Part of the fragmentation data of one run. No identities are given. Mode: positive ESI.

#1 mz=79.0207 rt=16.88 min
(46.9930, 2)|(47.0078, 3)|(60.4813, 2)|(61.0103, 13)|(62.0183, 4)|(62.9885, 7)|(63.9973, 100)|(65.4777, 5)|(67.9930, 3)|(76.9971, 5)|(79.0206, 40)

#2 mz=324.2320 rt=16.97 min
(55.0534, 12)|(81.0723, 12)|(95.0672, 9)|(105.0490, 7)|(128.0595, 8)|(129.0679, 8)|(145.0506, 10)|(154.0647, 9)|(159.0675, 21)|(170.0607, 23)|(172.0746, 34)|(173.0764, 7)|(181.0840, 16)|(182.0974, 8)|(183.0674, 8)|(184.0752, 62)|(185.0813, 14)|(197.0830, 7)|(198.0916, 53)|(225.1045, 7)|(272.2153, 8)|(324.2323, 100)

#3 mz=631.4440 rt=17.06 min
(130.0649, 2)|(131.0692, 3)|(140.0700, 3)|(144.0435, 4)|(159.0676, 34)|(160.0696, 6)|(162.0555, 4)|(170.9690, 2)|(172.0765, 8)|(175.0636, 2)|(176.0683, 2)|(186.0914, 7)|(195.1191, 2)|(200.1078, 4)|(316.2266, 100)|(316.3615, 2)|(317.2307, 31)|(318.2337, 2)|(335.1230, 4)|(336.1870, 2)|(363.2112, 2)|(432.8405, 3)

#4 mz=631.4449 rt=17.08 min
(144.0454, 8)|(159.0683, 48)|(160.0741, 6)|(162.0557, 9)|(172.0749, 7)|(173.0833, 4)|(175.0652, 3)|(176.0750, 2)|(186.0923, 12)|(188.0690, 3)|(194.1159, 2)|(199.0954, 2)|(214.1222, 3)|(316.2005, 3)|(316.2271, 100)|(317.2301, 17)|(324.2203, 2)|(335.1235, 5)|(335.2456, 2)|(368.9924, 2)|(457.1975, 2)|(565.1974, 2)

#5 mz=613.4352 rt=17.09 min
(117.0530, 4)|(130.0642, 5)|(159.0681, 58)|(162.0537, 6)|(168.0799, 9)|(172.0772, 22)|(184.0765, 42)|(185.0820, 33)|(186.0902, 16)|(187.0940, 6)|(200.1066, 4)|(214.1177, 4)|(298.2170, 100)|(299.2212, 36)|(300.2338, 12)|(301.1401, 10)|(301.2379, 4)|(316.2272, 49)|(317.2339, 4)|(338.2119, 7)|(350.9876, 4)|(417.1046, 4)

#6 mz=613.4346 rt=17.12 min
(89.0622, 4)|(145.0472, 4)|(145.0561, 3)|(159.0675, 52)|(162.0559, 4)|(168.0809, 10)|(172.0761, 18)|(173.0816, 5)|(175.0641, 6)|(184.0765, 27)|(185.0836, 35)|(186.0916, 13)|(198.0945, 4)|(298.2166, 100)|(299.2213, 23)|(300.1138, 4)|(300.2319, 43)|(301.2375, 4)|(316.2271, 57)|(317.1989, 4)|(317.2394, 6)|(485.5756, 3)

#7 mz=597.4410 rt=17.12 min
(118.0396, 2)|(159.0680, 27)|(160.0709, 4)|(168.0807, 4)|(172.0753, 16)|(173.0814, 4)|(184.0753, 35)|(185.0838, 37)|(186.0903, 3)|(198.0909, 3)|(199.0974, 2)|(298.2167, 100)|(299.2200, 23)|(300.2321, 70)|(301.1426, 6)|(301.2342, 13)|(302.2372, 3)|(320.1953, 4)

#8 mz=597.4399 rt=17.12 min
(159.0679, 24)|(160.0754, 3)|(168.0819, 4)|(172.0768, 13)|(173.0836, 4)|(184.0764, 23)|(185.0831, 23)|(186.0892, 7)|(198.0901, 3)|(200.1092, 2)|(298.2173, 100)|(299.2202, 29)|(300.2325, 90)|(301.1418, 5)|(301.2347, 14)|(316.2249, 2)|(320.1992, 7)|(322.2126, 2)

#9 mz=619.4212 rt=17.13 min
(109.0770, 8)|(159.0671, 6)|(173.0784, 11)|(182.9684, 7)|(184.0787, 6)|(238.8781, 10)|(285.2051, 10)|(288.9153, 6)|(293.2146, 5)|(300.2295, 5)|(301.2383, 7)|(302.2376, 10)|(320.1997, 100)|(321.2057, 27)|(322.2136, 53)|(323.2147, 6)|(323.4018, 5)|(338.2042, 6)|(339.2111, 16)|(420.1190, 14)|(502.1414, 9)|(525.9900, 6)

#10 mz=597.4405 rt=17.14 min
(159.0687, 29)|(160.0743, 7)|(168.0808, 7)|(172.0756, 23)|(173.0812, 5)|(184.0759, 35)|(185.0834, 20)|(186.0890, 9)|(198.0954, 3)|(298.2168, 67)|(299.2200, 18)|(300.2324, 100)|(301.1427, 4)|(301.2356, 17)

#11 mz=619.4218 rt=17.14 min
(57.0682, 8)|(161.0184, 11)|(162.0505, 8)|(191.0799, 14)|(224.9447, 9)|(242.9216, 7)|(246.9341, 8)|(252.8623, 14)|(301.1346, 10)|(313.9415, 8)|(316.2222, 16)|(317.2329, 6)|(319.2318, 7)|(320.1975, 88)|(321.2014, 20)|(322.2146, 100)|(323.2152, 10)|(326.8392, 7)|(338.2079, 11)|(448.2120, 8)|(518.2346, 6)|(527.3204, 7)

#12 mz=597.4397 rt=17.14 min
(145.0531, 3)|(159.0682, 23)|(160.0726, 4)|(168.0816, 5)|(172.0759, 19)|(173.0824, 3)|(184.0766, 22)|(185.0837, 16)|(186.0904, 9)|(198.0901, 2)|(199.0976, 2)|(298.2173, 68)|(299.2208, 16)|(300.2322, 100)|(301.2357, 15)

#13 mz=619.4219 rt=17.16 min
(48.9335, 4)|(82.9432, 7)|(136.9306, 7)|(159.0653, 6)|(160.0711, 7)|(227.0818, 8)|(301.2321, 6)|(302.2409, 6)|(305.0969, 5)|(320.1567, 4)|(320.1974, 79)|(321.2010, 10)|(322.2154, 100)|(323.2179, 18)|(333.9841, 5)|(338.2070, 10)|(354.0230, 8)|(369.7755, 4)|(511.2999, 5)|(516.7444, 5)

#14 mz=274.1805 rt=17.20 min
(80.9579, 9)|(118.9731, 8)|(121.0468, 14)|(130.0642, 39)|(133.0537, 13)|(146.0592, 41)|(147.0673, 33)|(148.0707, 15)|(161.0481, 8)|(165.0678, 6)|(175.0624, 14)|(175.8264, 5)|(184.0763, 14)|(188.0721, 21)|(189.0788, 17)|(202.0828, 11)|(213.0799, 9)|(232.0534, 8)|(274.1802, 100)

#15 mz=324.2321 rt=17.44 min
(67.0533, 2)|(69.0691, 2)|(105.0350, 6)|(130.0651, 2)|(145.0529, 6)|(155.0711, 3)|(158.0582, 2)|(159.0683, 21)|(160.0702, 4)|(170.0609, 8)|(171.0645, 2)|(172.0760, 32)|(173.0836, 4)|(180.0824, 3)|(182.0970, 6)|(183.0681, 19)|(184.0753, 19)|(185.0792, 3)|(196.0750, 4)|(198.0920, 43)|(199.0982, 29)|(324.2329, 100)

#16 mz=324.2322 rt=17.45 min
(67.0570, 3)|(145.0538, 12)|(156.0808, 5)|(158.0626, 5)|(159.0690, 27)|(160.0703, 4)|(160.0791, 3)|(160.1192, 3)|(165.1651, 3)|(167.0719, 3)|(170.0608, 10)|(171.0569, 4)|(172.0753, 40)|(173.0798, 7)|(183.0682, 26)|(184.0759, 26)|(196.0757, 4)|(198.0916, 58)|(199.0979, 32)|(200.1018, 4)|(210.0921, 3)|(324.2328, 100)

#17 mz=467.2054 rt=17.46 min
(62.9797, 7)|(107.0710, 4)|(110.0227, 7)|(140.0661, 6)|(198.9657, 52)|(216.9937, 9)|(221.0525, 7)|(240.7481, 4)|(241.9273, 6)|(242.9557, 17)|(245.1470, 5)|(267.1255, 4)|(307.8618, 6)|(311.0891, 22)|(312.0954, 12)|(333.8151, 6)|(355.0803, 52)|(355.1149, 7)|(356.0841, 28)|(357.0807, 4)|(361.2227, 7)|(467.2043, 100)

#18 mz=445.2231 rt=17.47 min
(59.0481, 13)|(71.0849, 15)|(72.0813, 12)|(133.0627, 8)|(140.0729, 13)|(168.0113, 7)|(180.0694, 6)|(202.9615, 100)|(204.9359, 10)|(206.8938, 8)|(220.9709, 60)|(240.9881, 7)|(255.9713, 8)|(265.0154, 4)|(335.1044, 9)

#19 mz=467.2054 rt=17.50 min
(62.9820, 12)|(71.0840, 10)|(85.0632, 9)|(116.0713, 9)|(124.9983, 4)|(143.0192, 3)|(194.1154, 8)|(198.9634, 20)|(198.9817, 5)|(198.9935, 6)|(222.9770, 7)|(242.9568, 30)|(311.0915, 9)|(330.0713, 9)|(337.0694, 4)|(355.0808, 45)|(356.0930, 4)|(365.1519, 4)|(371.1695, 7)|(430.7299, 10)|(467.2048, 100)

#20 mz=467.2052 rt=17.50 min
(62.9809, 54)|(88.9958, 10)|(132.9867, 10)|(176.9137, 10)|(196.9514, 8)|(198.9647, 38)|(199.9691, 5)|(242.8726, 5)|(242.9564, 25)|(243.9604, 6)|(250.1131, 10)|(311.0901, 34)|(312.0975, 8)|(329.0990, 7)|(355.0792, 43)|(356.0791, 8)|(362.8690, 5)|(467.2051, 100)

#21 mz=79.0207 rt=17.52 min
(45.9855, 11)|(46.9949, 11)|(48.9743, 11)|(50.0147, 13)|(61.0108, 26)|(62.0193, 9)|(62.9919, 21)|(63.9978, 100)|(79.0202, 61)

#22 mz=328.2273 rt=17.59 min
(62.0588, 18)|(77.0057, 13)|(80.0550, 13)|(81.0691, 12)|(91.0566, 12)|(98.9845, 45)|(129.0730, 13)|(132.0998, 11)|(145.0505, 9)|(154.0642, 37)|(156.9578, 11)|(159.0694, 11)|(170.0955, 9)|(172.0752, 18)|(182.0957, 12)|(183.0680, 46)|(186.0969, 15)|(196.0772, 21)|(198.0891, 33)|(203.0867, 13)|(310.3081, 10)|(328.2255, 100)

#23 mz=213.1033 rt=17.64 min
(79.0557, 11)|(114.0772, 9)|(120.0800, 11)|(127.0319, 12)|(140.0527, 4)|(144.0665, 5)|(144.0825, 10)|(168.1414, 9)|(169.0761, 53)|(169.9931, 4)|(170.0824, 18)|(171.0909, 7)|(198.0768, 21)|(213.1024, 100)

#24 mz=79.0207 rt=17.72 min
(45.9786, 4)|(46.9939, 6)|(48.9731, 6)|(53.0395, 6)|(60.4806, 17)|(61.0108, 17)|(62.0171, 4)|(62.9897, 11)|(63.9974, 100)|(64.9992, 3)|(65.4780, 5)|(68.9944, 7)|(72.9902, 7)|(79.0210, 65)

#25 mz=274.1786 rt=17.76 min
(58.9591, 11)|(105.0424, 10)|(109.1015, 10)|(118.9731, 6)|(131.0672, 10)|(133.0540, 10)|(138.9701, 12)|(145.9653, 10)|(146.0598, 20)|(147.0697, 14)|(150.9377, 11)|(152.9488, 5)|(168.9470, 8)|(175.0609, 23)|(188.0682, 17)|(189.0757, 22)|(200.1093, 12)|(214.9346, 6)|(263.9970, 4)|(274.1813, 100)

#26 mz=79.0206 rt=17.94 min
(46.9945, 26)|(63.9975, 100)|(79.0207, 26)

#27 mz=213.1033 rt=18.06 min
(70.0678, 13)|(71.0618, 11)|(74.9295, 11)|(88.9517, 14)|(115.0523, 9)|(125.9878, 7)|(141.0559, 9)|(155.0592, 11)|(160.0373, 14)|(169.0779, 53)|(170.0849, 43)|(171.0864, 10)|(198.0781, 50)|(199.0827, 5)|(213.1031, 100)

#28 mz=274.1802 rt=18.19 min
(58.9599, 7)|(80.9480, 6)|(93.0571, 8)|(105.0360, 8)|(120.0442, 10)|(132.0438, 12)|(142.0634, 6)|(146.0608, 34)|(147.0694, 22)|(173.0768, 5)|(175.0660, 26)|(176.0660, 7)|(186.0537, 6)|(188.0685, 9)|(191.9604, 11)|(201.0702, 13)|(202.0852, 7)|(208.9258, 7)|(274.1787, 100)

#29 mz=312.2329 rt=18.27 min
(60.9566, 18)|(72.0787, 16)|(80.9471, 17)|(105.0345, 12)|(139.0976, 16)|(140.9049, 10)|(149.1313, 8)|(149.9860, 7)|(168.0801, 25)|(170.0607, 14)|(172.0766, 29)|(175.0641, 13)|(183.0679, 39)|(184.0734, 18)|(195.0052, 13)|(197.0853, 5)|(198.0930, 8)|(199.0934, 26)|(214.9282, 16)|(277.1637, 13)|(312.2298, 100)

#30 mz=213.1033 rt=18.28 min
(67.0415, 12)|(84.9619, 13)|(112.9225, 7)|(118.0640, 10)|(122.9219, 4)|(129.0530, 10)|(131.9303, 5)|(137.9722, 9)|(144.0675, 11)|(155.0744, 9)|(168.0695, 8)|(169.0756, 46)|(170.0837, 33)|(171.0906, 8)|(198.0777, 10)|(198.0921, 11)|(199.0823, 7)|(213.1027, 100)

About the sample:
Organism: Pseudomonas aeruginosa
MS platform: timsTOF Pro
Strain: isolate MHH17704
Time: grown to OD600 about 2
Method: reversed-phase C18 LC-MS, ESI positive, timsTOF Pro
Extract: methanol
Medium: LB medium
Material: bacterial cell pellet
Dataset: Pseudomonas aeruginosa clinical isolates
